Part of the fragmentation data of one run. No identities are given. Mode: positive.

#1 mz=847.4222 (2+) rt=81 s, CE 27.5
{"data": {"1655.9023": 100,"847.4339": 69,"1656.8882": 21,"183.9881": 6}}

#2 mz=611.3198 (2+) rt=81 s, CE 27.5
{"data": {"611.3271": 100,"89.0600": 7,"897.4993": 6,"1199.6643": 5,"898.0006": 4,"133.0863": 4,"87.0443": 2,"177.1126": 1,"91.9515": 1,"1200.6571": 1}}

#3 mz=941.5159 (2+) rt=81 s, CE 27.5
{"data": {"941.5249": 100,"1860.0546": 1}}

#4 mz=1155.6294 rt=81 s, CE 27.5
{"data": {"1155.6376": 100,"91.9499": 1}}

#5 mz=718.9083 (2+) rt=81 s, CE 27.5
{"data": {"133.0863": 100,"1199.6646": 35,"1243.6901": 32,"481.2641": 30,"1155.6365": 27,"437.2373": 26,"525.2905": 26,"1287.7168": 25,"393.2104": 21,"1111.6118": 21,"177.1126": 19,"305.1580": 19,"349.1846": 19,"569.3146": 17,"261.1314": 14,"111.0446": 11,"1059.0790": 10,"1058.5834": 10}}

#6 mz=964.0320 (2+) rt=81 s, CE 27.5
{"data": {"964.0395": 100,"1905.0887": 2,"1904.0715": 2}}

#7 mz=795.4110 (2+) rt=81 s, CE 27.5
{"data": {"1551.8751": 100,"795.4193": 63,"1552.8743": 21,"172.4307": 5}}

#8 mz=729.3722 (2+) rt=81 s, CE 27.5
{"data": {"1419.7968": 100,"729.3801": 43,"1420.7959": 20,"157.7552": 7}}

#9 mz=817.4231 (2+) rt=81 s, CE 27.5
{"data": {"1595.9030": 100,"817.4339": 66,"1596.8912": 21,"177.3232": 5}}

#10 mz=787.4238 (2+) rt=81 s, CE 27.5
{"data": {"787.4326": 100,"1551.8727": 3,"1552.8735": 1}}

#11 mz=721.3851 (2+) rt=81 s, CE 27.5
{"data": {"721.3932": 100,"1419.7998": 3,"133.0865": 1}}

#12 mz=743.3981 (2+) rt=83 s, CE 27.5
{"data": {"743.4063": 100,"1463.8207": 3,"133.0861": 1,"1464.8105": 1}}

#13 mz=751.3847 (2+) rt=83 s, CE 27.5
{"data": {"1463.8229": 100,"751.3929": 45,"1464.8230": 22,"162.6468": 7,"133.0843": 4}}

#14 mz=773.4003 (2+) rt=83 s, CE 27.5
{"data": {"1507.8490": 100,"773.4067": 53,"1508.8517": 21,"167.5391": 5}}

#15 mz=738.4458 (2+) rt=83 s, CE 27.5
{"data": {"133.0864": 100,"177.1126": 29,"1437.7764": 17,"1436.7736": 12,"155.0709": 9,"131.0707": 8,"111.0445": 8,"283.1756": 7,"239.1492": 7,"113.0601": 7,"137.0604": 6,"175.0968": 6,"327.2027": 5,"195.1232": 5,"371.2288": 5,"331.1768": 4,"221.1396": 4,"199.0970": 4}}

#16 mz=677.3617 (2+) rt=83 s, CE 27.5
{"data": {"677.3668": 100,"133.0864": 4,"1331.7430": 4,"177.1126": 1}}

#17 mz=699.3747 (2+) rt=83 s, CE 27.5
{"data": {"699.3796": 100,"1375.7709": 4,"133.0864": 2}}

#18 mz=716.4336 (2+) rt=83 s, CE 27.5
{"data": {"133.0864": 100,"177.1127": 26,"131.0707": 9,"111.0444": 9,"155.0708": 8,"239.1491": 7,"283.1762": 6,"1393.7491": 6,"134.0896": 6,"137.0600": 6,"195.1234": 6,"113.0598": 5,"1394.7576": 5,"199.0975": 5,"175.0969": 4,"287.1497": 4,"221.1389": 4,"243.1241": 4}}

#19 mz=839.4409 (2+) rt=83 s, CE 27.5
{"data": {"1639.9286": 100,"839.4462": 81,"1640.9126": 23,"182.2150": 5}}

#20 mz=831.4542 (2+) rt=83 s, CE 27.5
{"data": {"831.4585": 100,"1640.9287": 4,"1639.9357": 4}}

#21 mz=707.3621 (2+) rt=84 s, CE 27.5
{"data": {"1375.7706": 100,"707.3669": 33,"1376.7675": 21,"133.0846": 10,"152.8631": 7}}

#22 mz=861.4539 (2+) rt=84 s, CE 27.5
{"data": {"1683.9553": 100,"861.4590": 87,"1684.9438": 25,"187.1062": 5}}

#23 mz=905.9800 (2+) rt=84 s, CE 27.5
{"data": {"1773.0105": 100,"905.9873": 99,"1772.0078": 55,"1774.0105": 16,"197.0015": 5}}

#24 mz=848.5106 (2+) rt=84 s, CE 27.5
{"data": {"133.0863": 100,"1657.9061": 92,"1656.9115": 70,"177.1128": 28,"1658.8951": 22,"1655.9358": 15,"131.0701": 8,"283.1765": 7,"327.2026": 7,"239.1491": 6,"155.0701": 6,"175.0966": 5,"221.1386": 5,"721.3951": 5,"375.2015": 4,"371.2301": 4,"199.0970": 4,"137.0599": 4}}

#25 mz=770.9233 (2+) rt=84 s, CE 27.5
{"data": {"133.0864": 100,"1303.6919": 42,"1347.7172": 38,"1259.6638": 32,"1391.7506": 29,"1215.6335": 29,"497.2376": 29,"541.2639": 28,"453.2110": 27,"409.1842": 23,"365.1579": 22,"585.2894": 20,"177.1128": 16,"629.3173": 16,"1171.6208": 15,"321.1325": 14,"673.3364": 11,"1021.5085": 11}}

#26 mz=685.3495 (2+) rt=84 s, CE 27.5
{"data": {"133.0863": 100,"1332.7461": 89,"1331.7445": 69,"177.1127": 27,"685.3541": 21,"1333.7500": 11,"111.0444": 10,"155.0707": 10,"131.0706": 8,"95.0495": 7,"239.1495": 7,"113.0601": 7,"137.0601": 7,"283.1758": 6,"175.0968": 6,"99.0442": 6,"148.0844": 5,"327.2024": 5}}

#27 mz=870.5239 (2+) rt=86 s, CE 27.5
{"data": {"133.0863": 100,"1701.9293": 96,"1700.9342": 87,"177.1123": 29,"1702.9169": 17,"1699.9346": 16,"131.0703": 10,"155.0703": 9,"137.0596": 8,"287.1494": 8,"327.2019": 7,"221.1387": 7,"199.1335": 6,"175.0968": 6,"189.1042": 6,"239.1509": 6,"1554.0038": 5,"371.2282": 5}}

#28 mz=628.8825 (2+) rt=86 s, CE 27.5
{"data": {"89.0600": 100,"133.0864": 86,"87.0443": 23,"177.1128": 19,"111.0444": 9,"95.0496": 8,"91.9494": 8,"134.0898": 8,"195.1234": 7,"137.0605": 7,"199.0974": 6,"113.0601": 6,"131.0702": 6,"90.0632": 5,"99.0443": 4,"157.0864": 4,"239.1495": 4,"155.0712": 4}}

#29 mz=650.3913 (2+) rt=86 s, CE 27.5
{"data": {"133.0864": 100,"177.1128": 28,"239.1492": 11,"113.0603": 10,"155.0704": 10,"131.0706": 9,"111.0441": 9,"95.0495": 9,"91.9525": 8,"1260.6439": 8,"137.0608": 7,"1261.6572": 7,"175.0984": 6,"195.1244": 6,"243.1244": 6,"151.0975": 5,"283.1768": 5,"287.1518": 5}}

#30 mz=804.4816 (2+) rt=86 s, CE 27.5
{"data": {"133.0863": 100,"1569.8546": 48,"1568.8539": 46,"177.1127": 33,"1570.8539": 9,"131.0706": 9,"155.0706": 9,"175.0969": 8,"1567.8483": 8,"283.1746": 7,"327.2029": 7,"371.2270": 7,"111.0439": 6,"221.1390": 6,"331.1779": 6,"137.0597": 5,"113.0594": 5,"419.2302": 5}}

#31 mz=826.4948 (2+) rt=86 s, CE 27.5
{"data": {"133.0863": 100,"1613.8752": 60,"1612.8820": 46,"177.1126": 31,"1614.8523": 12,"131.0705": 10,"155.0710": 8,"283.1770": 8,"1611.8899": 8,"239.1495": 6,"175.0964": 6,"221.1382": 6,"137.0595": 6,"327.2028": 6,"371.2300": 6,"195.1229": 5,"419.2289": 4,"463.2548": 4}}

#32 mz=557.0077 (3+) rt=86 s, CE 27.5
{"data": {"1318.2153": 100,"1015.2574": 84,"1342.7867": 81,"1461.4709": 80,"369.9511": 79,"931.6623": 77,"638.8959": 73,"539.3378": 72,"272.4285": 67,"313.5493": 60,"118.7767": 48,"133.2310": 47,"123.1304": 44,"129.8889": 43}}

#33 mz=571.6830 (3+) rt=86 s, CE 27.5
{"data": {"713.5305": 100,"133.0864": 99,"291.9687": 78,"298.4545": 70,"284.5464": 68,"136.1008": 52}}

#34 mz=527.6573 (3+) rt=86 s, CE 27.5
{"data": {"1520.4957": 100,"268.2126": 74,"294.8958": 73,"160.1719": 63,"181.3340": 62,"180.3188": 59,"145.9237": 56,"121.4428": 51,"132.3101": 50}}

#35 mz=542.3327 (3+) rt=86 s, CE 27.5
{"data": {"1473.6378": 100,"762.0866": 77,"368.7330": 72,"313.1662": 70,"210.5542": 70,"371.1771": 69,"388.4581": 65,"133.0858": 56,"171.2119": 52,"144.6467": 42}}

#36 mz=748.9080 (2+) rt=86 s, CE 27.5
{"data": {"133.0863": 100,"1259.6682": 48,"1215.6420": 42,"1303.6853": 41,"541.2642": 32,"497.2340": 32,"1347.7084": 32,"585.2870": 29,"453.2128": 28,"365.1578": 27,"177.1126": 23,"1171.5925": 23,"409.1839": 20,"629.3142": 19,"1127.5739": 17,"889.4406": 15,"933.4657": 15,"321.1316": 14}}

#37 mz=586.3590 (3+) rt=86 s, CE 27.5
{"data": {"133.0857": 100,"437.4883": 31,"472.7046": 30,"535.1588": 27,"356.8211": 26,"376.8939": 24,"351.7234": 22,"433.6455": 21,"311.8193": 21,"258.1448": 20,"282.9621": 19,"133.0942": 13}}

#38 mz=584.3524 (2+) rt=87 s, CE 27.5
{"data": {"89.0600": 100,"133.0864": 54,"91.9488": 26,"87.0444": 25,"177.1127": 14,"131.0707": 12,"783.2812": 11,"113.0600": 10,"338.1864": 9,"239.1509": 9,"105.0235": 9,"158.8150": 9,"87.4345": 8,"104.7972": 8,"104.1165": 8,"83.2669": 7,"103.1173": 7}}

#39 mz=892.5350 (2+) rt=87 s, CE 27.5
{"data": {"1745.9575": 100,"1744.9689": 67,"133.0863": 65,"177.1121": 20,"1743.9490": 15,"1746.9467": 13,"507.6909": 7,"283.1771": 7,"137.0601": 6,"199.1329": 6,"383.6456": 6,"273.7715": 5,"175.0971": 5,"131.0705": 5,"252.8205": 5,"324.1042": 5,"155.0702": 4,"144.2863": 4}}

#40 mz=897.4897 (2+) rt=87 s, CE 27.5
{"data": {"897.4984": 100,"1771.9891": 3,"133.0858": 2,"882.8292": 1,"249.3287": 1,"368.5048": 1,"182.7710": 1,"269.0421": 1,"168.4049": 1}}

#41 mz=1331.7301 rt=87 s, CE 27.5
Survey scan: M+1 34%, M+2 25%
{"data": {"1331.7416": 100,"91.9514": 17,"147.9725": 5,"778.5321": 3,"1106.9761": 3,"859.4930": 3,"283.0777": 3,"627.7418": 3,"147.9620": 3,"305.7967": 3,"215.9437": 2}}

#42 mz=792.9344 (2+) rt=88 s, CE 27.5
{"data": {"133.0864": 100,"1347.7145": 84,"1259.6638": 59,"585.2913": 50,"1303.6927": 49,"1215.6378": 48,"497.2388": 47,"1391.7343": 46,"453.2138": 45,"1435.7692": 37,"541.2640": 36,"409.1817": 31,"629.3137": 27,"365.1597": 24,"1065.5615": 24,"177.1125": 23,"1241.6453": 20,"1348.7335": 19}}

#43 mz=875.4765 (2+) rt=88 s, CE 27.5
{"data": {"875.4855": 100,"133.0858": 5,"1139.3215": 3,"802.3433": 3,"206.0162": 2,"126.0972": 1}}

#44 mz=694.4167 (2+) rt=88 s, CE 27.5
{"data": {"133.0863": 100,"177.1127": 23,"155.0707": 8,"111.0443": 7,"283.1754": 7,"131.0711": 6,"239.1498": 6,"195.1235": 5,"287.1513": 5,"175.0970": 5,"113.0606": 5,"99.0447": 5,"137.0609": 5,"1349.7031": 5,"331.1763": 5,"375.2040": 4,"199.0981": 4,"415.2561": 4}}

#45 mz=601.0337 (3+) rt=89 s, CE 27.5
{"data": {"133.0857": 100,"299.1399": 41,"990.3814": 40,"864.5479": 38,"438.0823": 30,"200.6430": 27,"148.5230": 22,"146.7438": 18,"128.8248": 17}}

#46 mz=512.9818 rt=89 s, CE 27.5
{"data": {"184.0739": 100,"57.0180": 59,"477.1888": 55,"91.9522": 49,"104.1073": 35,"313.1625": 16,"185.0777": 14,"285.8228": 13,"135.8572": 13,"209.2500": 12,"75.9288": 12}}

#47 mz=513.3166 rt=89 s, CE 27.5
{"data": {"184.0735": 100,"477.1890": 56,"57.0180": 48,"91.9483": 40,"104.1075": 37,"91.9549": 28,"235.0897": 14,"96.0013": 13,"105.1108": 13,"314.2023": 12}}

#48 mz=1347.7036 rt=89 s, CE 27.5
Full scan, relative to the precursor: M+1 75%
{"data": {"1347.7188": 100,"530.3873": 6,"98.1335": 5,"742.4518": 5,"134.9313": 5}}

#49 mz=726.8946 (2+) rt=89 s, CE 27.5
{"data": {"133.0863": 100,"1215.6185": 44,"1259.6523": 42,"1303.6821": 32,"409.1832": 27,"177.1129": 26,"453.2142": 25,"585.2853": 24,"497.2345": 24,"933.4648": 18,"1127.5608": 17,"390.9942": 16,"845.4013": 15,"321.1319": 14,"1083.5819": 13,"407.1721": 12,"102.4015": 12,"183.2428": 12}}

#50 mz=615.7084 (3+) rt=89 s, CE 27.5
{"data": {"133.0859": 100,"1692.4110": 47,"1315.8308": 46,"1381.3530": 46,"1278.2175": 42,"541.5770": 35,"343.5387": 32,"312.3793": 32,"236.4610": 29,"316.6048": 29,"299.3762": 27,"183.4054": 25,"158.5358": 25,"131.6185": 20,"142.9490": 19}}

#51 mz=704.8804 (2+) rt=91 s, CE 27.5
{"data": {"133.0859": 100,"315.0804": 74,"412.9694": 62,"194.9053": 28,"316.8478": 27,"207.7111": 23,"699.2244": 23,"313.4122": 21,"394.6181": 21,"113.7030": 21,"131.0712": 20,"210.1490": 20}}

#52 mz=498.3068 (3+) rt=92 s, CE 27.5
{"data": {"184.0742": 100,"1209.5977": 91,"424.7414": 83,"621.4479": 81,"727.6964": 79}}

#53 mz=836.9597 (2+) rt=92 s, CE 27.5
{"data": {"133.0861": 100,"1322.9718": 53,"406.3615": 41,"345.4279": 38,"370.1621": 35,"170.8525": 26,"152.2381": 25,"163.4922": 23,"154.0957": 21}}

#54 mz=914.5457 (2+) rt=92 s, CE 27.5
{"data": {"133.0858": 100,"898.7749": 35,"1015.2074": 34,"1822.3500": 34,"900.7642": 29,"770.2077": 29,"555.9502": 28,"340.2663": 23,"223.9825": 22,"131.0705": 22,"193.0560": 21}}

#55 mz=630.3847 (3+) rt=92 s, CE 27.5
{"data": {"133.0856": 100,"1018.4583": 98,"241.6284": 80,"523.7811": 79,"326.2835": 71,"214.5932": 70,"308.2087": 69,"311.4070": 69,"286.9739": 62,"303.5659": 61,"153.7423": 58,"178.0659": 55,"169.6164": 51,"151.8067": 51,"147.1426": 46}}

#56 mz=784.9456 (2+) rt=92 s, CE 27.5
{"data": {"133.0858": 100,"675.9041": 48,"1098.7231": 48,"420.3545": 36,"282.9335": 32,"192.2510": 28,"229.9960": 27}}

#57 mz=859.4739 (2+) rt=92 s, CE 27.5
{"data": {"133.0857": 100,"314.2496": 76,"286.5004": 69,"203.0947": 67,"196.5062": 64,"157.8355": 57,"138.7572": 48}}

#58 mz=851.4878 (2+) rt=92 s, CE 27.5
{"data": {"133.0867": 100,"1587.6556": 86,"496.2872": 77,"1114.2726": 73,"220.7024": 57,"217.4389": 55,"156.5499": 52,"122.0622": 40}}

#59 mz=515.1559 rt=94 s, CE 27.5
{"data": {"91.9520": 100,"364.4285": 38,"106.1338": 38,"427.2920": 37,"294.7956": 37,"83.9748": 36,"196.9171": 35,"196.2007": 34}}

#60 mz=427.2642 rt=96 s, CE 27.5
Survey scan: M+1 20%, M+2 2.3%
{"data": {"427.2682": 100,"427.1467": 1}}

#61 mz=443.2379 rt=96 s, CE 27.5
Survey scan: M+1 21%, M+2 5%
{"data": {"443.2413": 100,"91.9505": 15,"213.4525": 7,"162.3460": 6,"87.3451": 6,"91.3022": 6}}

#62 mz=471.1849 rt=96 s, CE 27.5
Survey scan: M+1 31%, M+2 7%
{"data": {"235.0907": 100,"219.1751": 19,"146.0607": 6,"120.0814": 4,"161.0717": 4,"237.1058": 3,"253.1007": 3,"91.9499": 3}}

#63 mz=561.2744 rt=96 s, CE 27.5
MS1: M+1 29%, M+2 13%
{"data": {"561.2811": 100,"430.2054": 7,"91.9528": 5,"277.1390": 5,"441.9588": 5,"512.6712": 4,"134.8222": 4,"373.7424": 4,"104.1067": 3,"65.9987": 3}}

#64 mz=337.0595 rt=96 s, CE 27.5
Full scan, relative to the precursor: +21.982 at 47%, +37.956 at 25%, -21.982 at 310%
{"data": {"337.0627": 100,"204.0251": 24,"279.0569": 12,"203.0778": 11,"247.0685": 9,"233.0526": 7,"138.0532": 7,"91.9522": 6,"132.0035": 5,"217.0569": 4,"221.0880": 3,"293.0766": 2,"146.0197": 2,"161.1399": 2,"264.1506": 2,"111.0076": 2,"72.9856": 2,"61.9305": 2}}

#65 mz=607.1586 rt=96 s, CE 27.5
{"data": {"607.1651": 100,"91.9498": 18,"89.0600": 11,"254.0612": 11}}

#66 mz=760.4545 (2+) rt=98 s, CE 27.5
{"data": {"133.0863": 100,"177.1135": 28,"283.1777": 13,"155.0711": 9,"1053.4749": 9,"706.6046": 8,"1384.2661": 8,"131.0710": 8,"1369.5004": 8,"137.0603": 8,"241.0392": 8,"676.9757": 8,"592.3367": 7,"621.9586": 7,"105.4206": 7,"178.9990": 7,"167.8485": 6}}

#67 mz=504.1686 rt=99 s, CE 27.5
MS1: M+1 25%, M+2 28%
{"data": {"267.0805": 100,"146.0605": 71,"504.1729": 11,"125.0158": 7,"203.1191": 7,"175.0873": 7,"298.1224": 5,"238.1007": 5,"179.0633": 4,"207.0580": 3}}

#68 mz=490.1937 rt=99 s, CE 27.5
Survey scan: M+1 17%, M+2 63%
{"data": {"91.9524": 100,"475.8458": 89,"134.9210": 85,"376.8637": 78,"112.9309": 76,"64.9231": 65,"62.9019": 61,"77.0332": 60}}

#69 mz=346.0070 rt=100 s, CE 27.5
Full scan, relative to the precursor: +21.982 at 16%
{"data": {"302.0310": 100,"91.9507": 68,"179.1435": 54,"79.9502": 40,"119.0306": 38,"115.1234": 37,"208.8974": 36,"112.1006": 33}}

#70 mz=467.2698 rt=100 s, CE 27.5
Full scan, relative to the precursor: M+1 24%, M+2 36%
{"data": {"467.2739": 100,"453.3931": 5,"223.1110": 4,"91.9490": 4,"51.9188": 4,"322.6594": 4,"91.9540": 4,"140.9986": 4}}

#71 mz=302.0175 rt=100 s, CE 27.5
{"data": {"227.1186": 100,"270.1245": 93,"112.1000": 17,"91.9499": 8,"158.0603": 5,"227.0959": 4,"217.0285": 3}}

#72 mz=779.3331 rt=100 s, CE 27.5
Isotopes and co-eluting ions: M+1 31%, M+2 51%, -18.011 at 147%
{"data": {"779.3386": 100,"89.0599": 45,"91.9546": 32,"91.9490": 30,"691.3002": 22,"443.7278": 19,"488.1647": 19,"614.4505": 19,"294.9022": 19,"162.9227": 17,"133.0866": 16,"138.0249": 15,"56.9238": 13}}

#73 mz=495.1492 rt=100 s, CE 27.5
{"data": {"495.1536": 100,"91.9490": 16,"292.9146": 5,"79.0136": 5,"118.9815": 4,"55.0165": 4,"50.0303": 4}}

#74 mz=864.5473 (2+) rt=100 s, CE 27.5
{"data": {"133.0857": 100,"743.7891": 54,"857.2048": 52,"809.7423": 52,"733.5308": 47,"177.1122": 44,"365.2041": 39,"216.7371": 36,"279.2364": 36,"122.0598": 26}}

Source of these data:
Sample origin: Mus musculus
MS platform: Thermo Q Exactive Orbitrap
Study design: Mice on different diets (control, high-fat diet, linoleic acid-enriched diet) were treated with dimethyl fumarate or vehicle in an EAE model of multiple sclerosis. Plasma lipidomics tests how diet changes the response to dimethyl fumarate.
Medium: control diet
Material: blood plasma
Treatment: dimethyl fumarate
Sample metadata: chromatography: Reversed phase; Thermo Acclaim C30 (150 x 2.1mm,3um)
Dataset: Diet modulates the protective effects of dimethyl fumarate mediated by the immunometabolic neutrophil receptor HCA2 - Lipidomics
